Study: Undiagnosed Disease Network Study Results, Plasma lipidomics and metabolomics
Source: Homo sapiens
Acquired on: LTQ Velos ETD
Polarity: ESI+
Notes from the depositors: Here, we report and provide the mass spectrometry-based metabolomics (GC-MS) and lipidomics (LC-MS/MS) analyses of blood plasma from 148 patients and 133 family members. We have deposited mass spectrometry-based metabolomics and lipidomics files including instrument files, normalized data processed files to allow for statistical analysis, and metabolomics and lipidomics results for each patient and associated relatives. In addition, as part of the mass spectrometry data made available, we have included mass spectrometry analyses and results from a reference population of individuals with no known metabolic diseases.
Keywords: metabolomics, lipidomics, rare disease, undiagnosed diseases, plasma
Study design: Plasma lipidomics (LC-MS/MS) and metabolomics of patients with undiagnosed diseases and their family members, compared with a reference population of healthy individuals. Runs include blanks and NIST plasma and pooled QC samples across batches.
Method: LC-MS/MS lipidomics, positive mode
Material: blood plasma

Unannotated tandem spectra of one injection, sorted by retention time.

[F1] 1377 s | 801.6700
{184.0676, 100}, {185.0494, 16}, {186.0594, 2}, {782.7723, 14}, {783.7613, 7}

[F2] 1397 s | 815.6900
{184.0614, 100}, {185.0844, 29}, {186.1348, 10}, {512.9763, 3}, {513.9780, 4}, {604.6220, 4}, {605.5574, 3}, {785.9760, 2}, {797.0574, 3}, {797.8112, 30}, {806.5078, 8}

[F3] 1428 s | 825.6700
{146.9820, 8}, {640.6011, 10}, {641.6050, 45}, {642.6078, 74}, {764.5950, 3}, {765.5975, 43}, {766.5994, 100}, {825.6758, 25}

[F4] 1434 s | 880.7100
{184.0836, 100}, {185.0599, 18}, {186.0334, 3}, {593.6462, 3}, {820.7799, 4}, {821.7362, 4}

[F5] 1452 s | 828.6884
{184.0347, 100}, {512.1664, 4}, {566.5555, 2}, {632.6901, 8}, {633.6861, 9}, {634.6504, 3}, {768.5478, 10}, {769.7186, 3}, {798.4031, 84}, {799.3389, 41}, {810.0353, 5}, {810.9355, 9}, {811.5834, 11}, {819.0367, 7}, {820.1160, 2}

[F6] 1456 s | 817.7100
{184.0553, 100}, {185.0537, 26}, {186.0883, 9}, {799.8793, 24}

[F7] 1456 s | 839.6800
{146.9820, 14}, {616.6299, 2}, {634.6407, 2}, {654.6166, 12}, {655.6198, 51}, {656.6238, 100}, {779.6130, 18}, {780.6154, 51}, {839.6921, 5}

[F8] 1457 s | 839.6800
{655.7686, 2}, {779.1125, 10}, {779.8997, 100}, {780.6783, 47}

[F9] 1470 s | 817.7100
{184.0485, 100}, {184.9827, 3}, {799.7968, 12}

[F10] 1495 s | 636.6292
{90.1063, 2}, {95.0855, 5}, {97.0642, 4}, {109.1013, 3}, {112.0469, 3}, {123.1171, 2}, {133.0861, 6}, {219.2612, 2}, {250.2550, 6}, {264.2682, 13}, {266.0848, 2}, {268.2638, 4}, {282.2804, 15}, {283.2635, 28}, {284.2947, 2}, {286.2754, 3}, {300.2897, 7}, {308.1209, 2}, {309.2790, 21}, {310.3109, 45}, {311.2948, 6}, {324.7019, 2}, {327.3374, 3}, {352.3287, 3}, {368.3884, 3}, {618.6219, 12}, {619.6108, 3}, {636.6346, 100}

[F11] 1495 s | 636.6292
{283.3121, 3}, {309.3135, 3}, {576.5065, 4}, {577.3876, 2}, {578.4407, 2}, {600.5535, 3}, {601.4756, 3}, {618.6611, 100}, {619.4471, 20}, {628.0328, 9}

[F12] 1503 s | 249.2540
{118.1409, 27}, {132.1446, 100}, {189.0918, 2}, {191.1244, 3}, {207.1579, 2}, {231.1436, 14}

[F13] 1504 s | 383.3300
{123.0933, 7}, {137.0479, 9}, {163.1429, 7}, {195.1884, 6}, {197.2289, 5}, {237.1438, 5}, {239.2422, 8}, {247.3131, 10}, {251.1656, 7}, {253.1417, 15}, {267.1553, 5}, {281.1715, 7}, {283.2905, 5}, {295.1413, 15}, {309.2714, 6}, {311.2788, 5}, {323.2284, 24}, {325.2221, 9}, {327.1219, 29}, {337.2587, 10}, {339.2565, 6}, {341.3639, 6}, {347.1779, 7}, {365.2625, 100}, {366.2218, 7}

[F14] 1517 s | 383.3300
{123.0693, 7}, {137.1401, 6}, {157.0968, 10}, {181.1554, 5}, {183.2158, 5}, {211.0902, 6}, {239.1853, 8}, {251.2082, 8}, {253.0833, 17}, {267.2290, 7}, {271.2642, 7}, {281.1105, 7}, {295.1342, 16}, {309.1704, 7}, {323.1741, 31}, {325.2621, 11}, {327.0649, 33}, {337.1411, 11}, {341.1785, 7}, {347.2570, 10}, {365.2867, 100}

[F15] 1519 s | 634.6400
{252.2695, 11}, {253.2728, 12}, {254.2762, 3}, {264.2693, 77}, {265.2725, 100}, {266.2755, 27}, {282.2799, 18}, {283.2833, 23}, {284.2856, 6}, {368.3897, 7}, {369.3933, 3}, {370.3963, 2}, {615.6285, 3}, {616.6386, 14}, {634.6465, 5}

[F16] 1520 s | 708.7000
{309.1093, 6}, {311.2587, 10}, {409.4154, 7}, {411.4705, 11}, {435.4651, 5}, {437.4153, 9}, {452.4383, 5}, {453.3672, 5}, {465.5220, 5}, {520.5421, 4}, {523.6581, 7}, {578.5369, 5}, {603.6843, 8}, {620.5246, 5}, {632.7161, 30}, {648.4952, 15}, {649.5653, 7}, {650.6805, 72}, {651.3220, 8}, {662.7513, 6}, {663.6924, 20}, {664.6774, 5}, {665.5430, 4}, {672.6262, 13}, {673.6270, 8}, {689.6768, 9}, {690.7191, 100}, {691.5903, 40}

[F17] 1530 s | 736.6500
{263.2262, 6}, {437.4029, 16}, {439.3843, 100}, {439.9930, 3}, {463.3900, 95}, {464.0444, 3}, {465.3842, 18}, {467.4073, 5}, {479.4397, 3}, {491.4327, 13}, {493.4411, 14}, {519.4384, 9}, {521.4666, 12}, {547.5056, 11}, {549.5146, 10}, {575.5257, 94}, {603.5412, 7}, {701.6230, 8}, {717.8158, 6}, {718.8458, 13}, {719.6489, 22}

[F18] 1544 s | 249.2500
{118.1386, 27}, {132.1330, 100}, {189.1647, 2}, {203.2561, 3}, {207.0971, 2}, {221.2150, 2}, {231.1874, 14}

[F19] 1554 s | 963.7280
{291.2618, 22}, {329.3006, 2}, {347.3073, 15}, {655.5703, 100}, {945.8413, 23}, {946.8916, 3}

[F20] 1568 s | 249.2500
{118.1536, 28}, {132.1374, 100}, {189.1891, 3}, {231.2066, 12}

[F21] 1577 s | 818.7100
{518.4671, 6}, {519.4961, 10}, {520.5104, 14}, {521.4940, 18}, {522.5029, 11}, {523.4944, 10}, {544.4927, 3}, {545.4854, 4}, {546.5035, 4}, {547.5027, 7}, {548.5221, 3}, {549.5093, 3}, {572.5332, 4}, {573.5351, 7}, {574.5347, 3}, {575.5206, 5}, {599.5746, 3}, {600.5490, 12}, {601.5353, 20}, {602.5452, 3}, {603.5854, 4}, {783.7251, 11}, {800.9941, 14}, {801.7714, 100}, {818.7172, 7}

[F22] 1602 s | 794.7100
{263.2539, 4}, {264.3098, 2}, {493.5058, 5}, {494.5106, 11}, {495.5413, 55}, {496.5535, 100}, {497.5212, 58}, {519.4948, 25}, {520.5409, 66}, {521.5413, 49}, {522.5336, 13}, {523.5334, 14}, {547.5483, 16}, {548.5653, 53}, {549.5482, 39}, {550.5385, 7}, {551.5298, 5}, {575.5755, 17}, {576.5925, 60}, {577.5753, 54}, {578.5654, 6}, {579.5883, 5}, {604.6522, 2}, {758.6149, 3}, {759.7780, 5}, {776.7978, 12}, {777.7888, 19}, {794.7195, 11}

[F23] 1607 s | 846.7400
{546.5892, 3}, {547.5933, 11}, {548.5881, 27}, {549.5866, 28}, {550.5976, 3}, {551.5833, 3}, {574.6267, 4}, {575.6257, 5}, {599.6618, 5}, {600.6728, 20}, {601.6309, 26}, {811.9337, 7}, {829.0872, 13}, {829.8861, 100}

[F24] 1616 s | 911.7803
{95.0845, 23}, {157.8766, 19}, {291.2324, 100}, {296.1837, 20}, {302.3625, 22}, {313.1494, 21}, {328.1234, 20}, {481.6843, 22}, {508.1121, 22}, {534.0970, 22}, {608.0892, 23}, {712.9919, 20}, {810.5492, 20}, {823.0500, 20}, {828.0995, 24}, {894.2989, 23}, {901.9429, 21}

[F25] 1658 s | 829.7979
{95.0854, 7}, {109.1012, 5}, {121.1012, 2}, {123.1171, 3}, {135.1170, 3}, {225.2216, 10}, {254.2864, 2}, {272.2969, 8}, {299.2583, 2}, {523.4730, 44}, {570.5479, 100}

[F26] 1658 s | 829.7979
{523.6108, 46}, {524.5384, 13}, {570.6495, 100}, {571.3952, 34}, {812.8158, 7}, {813.8160, 3}

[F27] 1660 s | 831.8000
{95.0853, 6}, {97.1010, 2}, {109.1009, 4}, {123.1169, 2}, {135.1173, 3}, {225.2213, 6}, {226.2246, 4}, {272.2961, 4}, {273.2987, 3}, {501.4670, 2}, {523.4728, 13}, {524.4760, 38}, {525.4786, 38}, {570.5481, 23}, {571.5511, 76}, {572.5538, 100}, {575.5067, 3}

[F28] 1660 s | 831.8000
{523.5414, 12}, {524.5626, 37}, {525.5592, 34}, {549.5655, 5}, {570.6760, 26}, {571.6754, 87}, {572.6262, 100}, {575.5716, 8}, {603.6246, 5}, {813.8566, 4}, {814.8956, 12}

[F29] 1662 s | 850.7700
{548.9185, 2}, {549.5732, 27}, {550.5602, 100}, {551.5358, 98}, {552.5784, 10}, {553.5556, 10}, {575.5619, 16}, {576.5827, 59}, {577.5966, 73}, {578.6254, 39}, {579.6086, 41}, {603.6190, 6}, {604.6078, 24}, {605.6263, 30}, {815.9086, 3}, {832.9821, 4}, {833.8691, 43}

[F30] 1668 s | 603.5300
{264.3336, 47}, {266.3339, 47}, {301.3239, 7}, {319.3831, 93}, {320.3614, 100}, {321.3628, 40}, {322.3967, 15}, {337.3695, 16}, {338.3795, 16}, {339.3891, 47}, {340.3969, 32}, {341.3890, 7}, {510.6794, 24}, {511.6808, 7}, {527.5016, 8}, {528.6091, 68}, {529.5875, 30}, {545.7485, 10}, {546.6199, 77}, {547.5926, 22}, {584.6411, 22}, {585.6198, 9}

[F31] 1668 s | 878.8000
{575.5847, 7}, {576.6682, 7}, {577.6145, 24}, {578.6461, 27}, {579.6145, 29}, {580.5870, 20}, {581.6207, 12}, {597.5665, 79}, {599.6135, 68}, {601.6971, 7}, {602.6248, 7}, {603.6595, 24}, {604.6497, 33}, {605.6269, 23}, {623.6110, 100}, {843.9948, 7}, {860.8769, 3}, {862.0079, 43}

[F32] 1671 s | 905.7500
{599.6550, 9}, {601.6638, 8}, {603.6747, 10}, {604.6778, 6}, {605.6379, 6}, {606.6949, 5}, {621.6380, 36}, {623.6384, 100}, {624.5807, 4}, {625.6559, 98}, {649.6635, 15}, {887.9981, 11}, {888.9554, 5}

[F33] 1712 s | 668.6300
{99.0862, 5}, {182.8648, 5}, {184.0712, 5}, {213.2153, 5}, {230.2832, 5}, {231.1185, 5}, {240.2936, 5}, {242.1807, 5}, {245.2269, 5}, {274.1572, 6}, {283.2633, 100}, {311.2949, 89}, {315.8922, 5}, {321.9378, 5}, {330.1272, 6}, {351.0523, 5}, {406.3934, 5}, {513.0671, 5}, {600.3577, 7}, {650.6423, 8}

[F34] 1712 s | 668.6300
{283.2888, 33}, {311.2928, 42}, {369.3730, 53}, {370.3662, 100}, {371.3926, 80}, {473.4464, 2}, {608.5016, 3}, {650.6826, 23}, {651.6773, 15}

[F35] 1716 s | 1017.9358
{243.1946, 3}, {259.2163, 2}, {287.2520, 2}, {369.3334, 100}, {493.4916, 10}, {565.5038, 7}, {647.6191, 27}, {649.6260, 62}, {661.6367, 2}, {729.6772, 5}, {737.8325, 3}

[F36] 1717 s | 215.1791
{93.1064, 5}, {97.1028, 4}, {105.0990, 22}, {107.0656, 18}, {119.0391, 56}, {121.0846, 34}, {123.1288, 8}, {131.1711, 20}, {133.1027, 92}, {135.1777, 25}, {145.0732, 47}, {147.1407, 20}, {149.1392, 3}, {159.1240, 100}, {169.2187, 2}, {170.0527, 2}, {173.1187, 54}, {187.1549, 76}

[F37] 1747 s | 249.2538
{118.1514, 28}, {132.1533, 100}, {207.2127, 2}, {231.1627, 10}

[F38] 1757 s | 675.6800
{305.2594, 92}, {306.2597, 100}, {307.2398, 32}, {370.4083, 5}, {657.5079, 3}, {658.5753, 3}

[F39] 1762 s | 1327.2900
{305.2708, 34}, {411.2661, 18}, {504.6895, 23}, {614.4891, 37}, {674.8147, 44}, {675.8646, 24}, {725.5211, 28}, {763.9546, 26}, {783.4571, 35}, {820.8571, 21}, {846.0367, 57}, {888.3795, 19}, {893.8961, 34}, {928.9951, 22}, {1043.7091, 34}, {1086.7529, 21}, {1169.1351, 22}, {1171.5399, 22}, {1198.1350, 36}, {1207.3958, 18}, {1237.0327, 27}, {1270.2638, 27}, {1271.8137, 24}, {1278.9717, 20}, {1280.1143, 32}, {1292.0334, 21}, {1309.1588, 100}, {1309.9777, 34}

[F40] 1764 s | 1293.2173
{529.1695, 20}, {689.6874, 21}, {913.6330, 26}, {926.1423, 23}, {992.7036, 27}, {995.1776, 22}, {1041.7671, 100}, {1042.7950, 22}, {1045.5933, 25}, {1059.8199, 35}, {1071.9481, 18}, {1078.1038, 26}, {1081.8503, 42}, {1082.7510, 25}, {1127.0355, 19}, {1162.2534, 29}, {1167.7699, 19}, {1180.7692, 20}, {1206.3379, 34}, {1208.9258, 24}, {1210.1735, 37}, {1220.1417, 26}, {1233.2161, 57}, {1234.1942, 80}, {1236.1135, 55}, {1236.9062, 21}, {1238.1681, 20}, {1276.2101, 74}

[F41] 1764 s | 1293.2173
{482.5524, 18}, {744.6492, 13}, {777.4712, 18}, {816.5843, 12}, {998.0720, 18}, {1017.9699, 25}, {1020.0015, 13}, {1036.7814, 16}, {1041.4087, 17}, {1042.1012, 18}, {1069.2897, 14}, {1081.8459, 19}, {1093.5054, 16}, {1097.9397, 21}, {1135.2827, 13}, {1191.5090, 13}, {1203.2052, 17}, {1219.5353, 18}, {1231.5986, 15}, {1233.2347, 81}, {1234.2831, 25}, {1235.2572, 36}, {1238.1010, 18}, {1239.1467, 14}, {1247.2939, 14}, {1257.4437, 43}, {1275.5011, 100}, {1276.4067, 32}

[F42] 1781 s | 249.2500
{118.1531, 29}, {132.1606, 100}, {189.1371, 3}, {231.1912, 11}

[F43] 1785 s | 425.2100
{123.1056, 9}, {181.0363, 7}, {195.1842, 6}, {237.1023, 10}, {239.2912, 7}, {251.1480, 8}, {253.2074, 7}, {263.0825, 5}, {267.2426, 9}, {279.1861, 7}, {281.1352, 8}, {293.1489, 5}, {295.2520, 15}, {311.2587, 8}, {323.3222, 6}, {325.4028, 5}, {337.2040, 13}, {343.2574, 8}, {351.2586, 11}, {365.2084, 100}, {367.2287, 15}, {379.2767, 6}, {381.2354, 7}, {383.2720, 8}, {389.2908, 8}, {406.4226, 14}, {407.2906, 70}, {408.3291, 22}

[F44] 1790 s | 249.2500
{118.1229, 29}, {132.1195, 100}, {189.1429, 3}, {231.1479, 12}

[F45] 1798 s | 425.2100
{123.1068, 9}, {181.1152, 8}, {209.1612, 8}, {222.9757, 7}, {237.0135, 7}, {239.1535, 6}, {251.1707, 7}, {253.1930, 9}, {267.1344, 8}, {293.0901, 9}, {295.1390, 17}, {309.1342, 7}, {313.2348, 7}, {323.3241, 6}, {337.2126, 21}, {343.1468, 7}, {351.1832, 15}, {364.4149, 8}, {365.2125, 100}, {366.1377, 8}, {367.1898, 17}, {379.2788, 8}, {381.1638, 9}, {383.2668, 7}, {389.2132, 10}, {406.2626, 18}, {407.2795, 79}, {408.3678, 28}

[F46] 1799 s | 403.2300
{255.1176, 2}, {283.2686, 100}, {284.2438, 30}, {313.3758, 2}, {329.1333, 27}, {343.0207, 5}, {345.1587, 3}, {361.1921, 4}, {367.2786, 3}, {384.4459, 5}, {385.2793, 15}, {386.2175, 4}

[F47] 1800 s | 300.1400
{168.1511, 5}, {186.2243, 4}, {199.0269, 40}, {200.0748, 28}, {200.9752, 5}, {211.2603, 5}, {212.1683, 6}, {225.2441, 5}, {226.1622, 7}, {236.2179, 3}, {238.2835, 4}, {240.1960, 20}, {241.1872, 5}, {242.1530, 6}, {243.1562, 12}, {244.2357, 4}, {254.2175, 12}, {255.1427, 4}, {256.1879, 5}, {258.1564, 10}, {258.9754, 6}, {264.2303, 9}, {265.2727, 5}, {271.2343, 4}, {272.2755, 8}, {281.2562, 5}, {282.2633, 77}, {283.1682, 100}

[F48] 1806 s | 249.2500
{118.1136, 28}, {132.1359, 100}, {189.0844, 2}, {207.1163, 2}, {231.1470, 12}

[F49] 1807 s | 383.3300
{123.0753, 1}, {137.1159, 1}, {157.1189, 1}, {163.1908, 1}, {225.0366, 1}, {237.0786, 1}, {239.2133, 1}, {247.2521, 1}, {251.0690, 1}, {253.1324, 2}, {267.2419, 1}, {269.1515, 1}, {271.2949, 1}, {281.1623, 1}, {283.1689, 1}, {295.1155, 2}, {301.2430, 1}, {309.1955, 1}, {323.1603, 3}, {325.1849, 1}, {327.0895, 3}, {337.2026, 1}, {339.1421, 1}, {341.2481, 1}, {347.2708, 1}, {365.2550, 10}, {366.2061, 1}, {383.3270, 100}

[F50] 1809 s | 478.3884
{337.3515, 8}, {347.2435, 9}, {348.2777, 6}, {351.2005, 7}, {361.2605, 7}, {365.2503, 8}, {377.3227, 7}, {389.4298, 6}, {390.4370, 7}, {391.3891, 10}, {393.2247, 15}, {394.0385, 6}, {415.3839, 7}, {417.3650, 12}, {418.2739, 28}, {419.2416, 32}, {420.2063, 13}, {421.2440, 19}, {433.3193, 7}, {434.3089, 13}, {435.2481, 12}, {436.1581, 6}, {442.4552, 8}, {443.2842, 19}, {459.5341, 27}, {460.4181, 87}, {461.3196, 100}, {469.5046, 11}

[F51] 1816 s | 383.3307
{123.0326, 8}, {157.1791, 8}, {163.1318, 7}, {197.1371, 5}, {211.1806, 7}, {223.1553, 5}, {225.1305, 6}, {237.2219, 5}, {239.1859, 7}, {251.1606, 5}, {253.1695, 14}, {267.1405, 9}, {271.3127, 6}, {281.2119, 7}, {295.2261, 22}, {301.2870, 10}, {309.1911, 9}, {321.2744, 5}, {323.1801, 27}, {324.2579, 5}, {325.2441, 12}, {327.1894, 31}, {337.2438, 6}, {339.2495, 5}, {341.3600, 6}, {347.2742, 9}, {365.2761, 100}, {366.2753, 7}
